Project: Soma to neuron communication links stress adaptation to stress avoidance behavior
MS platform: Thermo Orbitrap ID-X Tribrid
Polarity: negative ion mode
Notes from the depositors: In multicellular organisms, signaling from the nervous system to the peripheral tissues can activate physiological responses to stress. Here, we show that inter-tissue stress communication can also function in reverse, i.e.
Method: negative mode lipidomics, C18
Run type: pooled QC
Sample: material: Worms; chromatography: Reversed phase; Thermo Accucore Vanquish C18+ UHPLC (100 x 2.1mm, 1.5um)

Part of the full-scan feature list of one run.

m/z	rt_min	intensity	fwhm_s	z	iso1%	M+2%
301.093	3.71	5.6e4	14	-	-	-
410.336	3.71	4.7e4	9	-	-	-
795.273	3.74	2.7e5	8	1	55	-
744.445	3.74	2.4e5	14	1	35	-
681.296	3.74	2.2e5	8	-	-	-
517.338	3.74	2.0e5	8	-	-	-
439.379	3.74	1.8e5	37	-	-	-
388.306	3.74	1.1e5	8	-	-	-
569.442	3.74	9.7e4	30	-	-	-
375.275	3.74	9.6e4	11	-	-	-
757.327	3.74	8.6e4	6	-	-	-
513.416	3.74	7.9e4	23	-	-	-
567.463	3.74	7.4e4	55	-	-	-
315.254	3.74	6.8e4	11	-	-	-
597.437	3.74	6.5e4	29	-	-	-
828.466	3.74	6.3e4	21	-	-	-
346.260	3.74	6.0e4	15	-	-	-
800.471	3.74	6.0e4	21	-	-	-
257.212	3.74	5.6e4	23	-	-	-
962.559	3.74	5.4e4	26	-	-	-
403.270	3.74	4.9e4	11	-	-	-
359.220	3.77	3.0e5	8	-	-	-
299.026	3.77	2.2e5	6	-	-	-
325.275	3.77	1.6e5	65	-	-	-
469.353	3.77	1.1e5	50	-	-	-
567.427	3.77	1.0e5	23	-	-	-
370.304	3.77	8.9e4	38	-	-	-
513.379	3.77	8.5e4	41	-	-	-
423.348	3.77	7.5e4	29	-	-	-
455.301	3.77	6.7e4	32	-	-	-
465.358	3.77	5.6e4	15	-	-	-
498.388	3.77	4.8e4	11	-	-	-
523.436	3.77	4.6e4	12	-	-	-
358.296	3.79	2.5e5	6	-	-	-
280.228	3.79	1.3e5	6	-	-	-
676.381	3.79	1.3e5	8	-	-	-
353.269	3.79	1.3e5	26	-	-	-
926.539	3.79	1.2e5	47	1	53	-
423.273	3.79	1.2e5	6	-	-	-
425.363	3.79	1.1e5	44	-	-	-
